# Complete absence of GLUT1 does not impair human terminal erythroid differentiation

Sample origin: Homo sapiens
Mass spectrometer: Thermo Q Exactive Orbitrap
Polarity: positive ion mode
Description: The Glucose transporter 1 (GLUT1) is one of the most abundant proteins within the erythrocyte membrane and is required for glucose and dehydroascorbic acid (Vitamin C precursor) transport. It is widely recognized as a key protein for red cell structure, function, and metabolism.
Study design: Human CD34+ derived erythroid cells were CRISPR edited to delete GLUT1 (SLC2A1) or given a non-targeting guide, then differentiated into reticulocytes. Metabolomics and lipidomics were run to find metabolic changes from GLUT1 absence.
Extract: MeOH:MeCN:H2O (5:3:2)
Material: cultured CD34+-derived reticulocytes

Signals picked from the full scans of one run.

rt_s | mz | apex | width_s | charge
145 | 463.1298 | 2.1e6 | 2 | 1
145 | 485.1118 | 1.8e6 | 2 | 1
145 | 223.0634 | 1.4e6 | 2 | 1
145 | 297.0820 | 1.3e6 | 2 | -
145 | 445.1194 | 1.0e6 | 2 | 1
145 | 371.1007 | 1.0e6 | 2 | 1
145 | 508.1878 | 8.4e5 | 2 | 1
145 | 480.1564 | 8.1e5 | 2 | 1
145 | 501.0857 | 3.0e5 | 2 | 1
145 | 415.3023 | 3.1e5 | 2 | 1
146 | 524.3704 | 1.1e6 | 9 | 1
146 | 546.3521 | 3.3e5 | 10 | 1
146 | 327.2500 | 2.5e5 | 3 | 1
146 | 371.2762 | 2.5e5 | 2 | 1
147 | 679.4167 | 2.1e6 | 2 | 1
147 | 674.4614 | 1.4e6 | 2 | 1
147 | 545.3100 | 4.0e5 | 2 | 1
147 | 657.4349 | 3.4e5 | 2 | 1
147 | 695.3905 | 3.4e5 | 2 | 1
147 | 601.3725 | 2.8e5 | 2 | 1
147 | 702.4926 | 2.6e5 | 2 | 1
149 | 85.0403 | 5.5e5 | 7 | -
151 | 429.3181 | 3.3e5 | 3 | 1
160 | 81.0454 | 4.3e5 | 7 | -
160 | 99.0558 | 2.7e5 | 6 | -
161 | 443.3336 | 3.5e5 | 4 | 1
161 | 355.2813 | 3.1e5 | 4 | 1
161 | 554.1751 | 1.2e6 | 2 | 1
161 | 371.1007 | 1.2e6 | 2 | 1
161 | 559.1305 | 6.6e5 | 2 | 1
161 | 582.2063 | 6.2e5 | 2 | 1
161 | 85.0403 | 5.0e5 | 7 | -
161 | 399.3075 | 3.3e5 | 4 | 1
161 | 85.0767 | 3.0e5 | 7 | 1
161 | 394.3522 | 2.8e5 | 4 | 1
165 | 782.5675 | 1.1e6 | 31 | 1
166 | 256.2631 | 2.6e5 | 2 | 1
167 | 740.5211 | 8.4e5 | 15 | 1
168 | 282.2787 | 3.7e5 | 2 | 1
171 | 99.0558 | 4.2e5 | 17 | 1
174 | 83.0611 | 6.5e5 | 31 | 1
174 | 766.5369 | 2.8e5 | 16 | 1
177 | 110.0204 | 2.7e5 | 32 | -
178 | 804.5498 | 4.5e5 | 3 | 1
180 | 81.0454 | 8.2e5 | 17 | 1
180 | 140.0817 | 3.9e5 | 17 | 1
180 | 179.0926 | 2.6e5 | 17 | 1
187 | 628.1938 | 3.3e5 | 2 | 1
187 | 536.1648 | 1.4e6 | 6 | 1
189 | 369.3512 | 9.7e5 | 5 | 1
190 | 758.5681 | 5.8e5 | 30 | 1
190 | 780.5503 | 5.4e5 | 6 | 1
190 | 804.5500 | 4.9e5 | 6 | 1
195 | 85.0403 | 8.9e5 | 10 | 1
196 | 100.0636 | 4.3e5 | 11 | 1
196 | 72.0690 | 2.7e5 | 11 | 1
196 | 85.0767 | 5.6e5 | 10 | 1
198 | 256.2631 | 3.6e5 | 3 | 1
215 | 179.0926 | 2.8e5 | 9 | 1
215 | 123.0793 | 2.6e5 | 4 | -
216 | 413.2656 | 7.2e5 | 3 | 1
216 | 391.2837 | 3.8e5 | 3 | 1
216 | 436.3416 | 3.2e5 | 3 | 1
221 | 81.0454 | 8.9e5 | 5 | 1
221 | 367.3355 | 1.0e6 | 4 | 1
221 | 85.0767 | 5.6e5 | 5 | 1
221 | 385.3459 | 2.7e5 | 5 | 1
223 | 102.1281 | 8.3e5 | 3 | 1
223 | 74.0972 | 7.1e5 | 7 | 1
224 | 247.1662 | 2.0e6 | 3 | 1
224 | 144.9820 | 1.8e6 | 4 | 1
224 | 124.0871 | 1.5e6 | 24 | 1
224 | 90.9772 | 6.6e5 | 3 | -
224 | 226.9512 | 6.4e5 | 2 | 1
224 | 158.9640 | 3.4e5 | 3 | -
224 | 165.1134 | 3.0e5 | 3 | 1
224 | 939.5940 | 2.8e5 | 3 | 1
224 | 145.1698 | 1.4e6 | 2 | -
224 | 100.1125 | 1.2e6 | 2 | 1
224 | 230.1398 | 8.6e5 | 2 | 1
224 | 370.2457 | 3.7e5 | 1 | -
224 | 173.2011 | 3.1e5 | 2 | -
224 | 241.2033 | 3.0e5 | 2 | -
224 | 117.1389 | 2.7e5 | 2 | -
225 | 758.5680 | 5.4e5 | 4 | -
225 | 173.0671 | 2.6e5 | 2 | -
226 | 94.0456 | 4.6e6 | 3 | -
226 | 124.9645 | 2.3e6 | 3 | -
226 | 126.9600 | 9.5e5 | 2 | -
226 | 82.5378 | 8.1e5 | 3 | -
226 | 151.0352 | 7.5e5 | 3 | 1
226 | 95.0444 | 6.7e5 | 3 | -
226 | 94.5460 | 5.4e5 | 3 | -
226 | 760.5835 | 5.4e5 | 4 | -
226 | 478.3285 | 4.3e5 | 3 | 1
226 | 132.0407 | 4.1e5 | 2 | -
226 | 400.7636 | 3.5e5 | 4 | 2
226 | 291.8900 | 3.2e5 | 2 | -
226 | 293.8845 | 3.0e5 | 2 | -
226 | 94.5472 | 2.8e5 | 4 | -
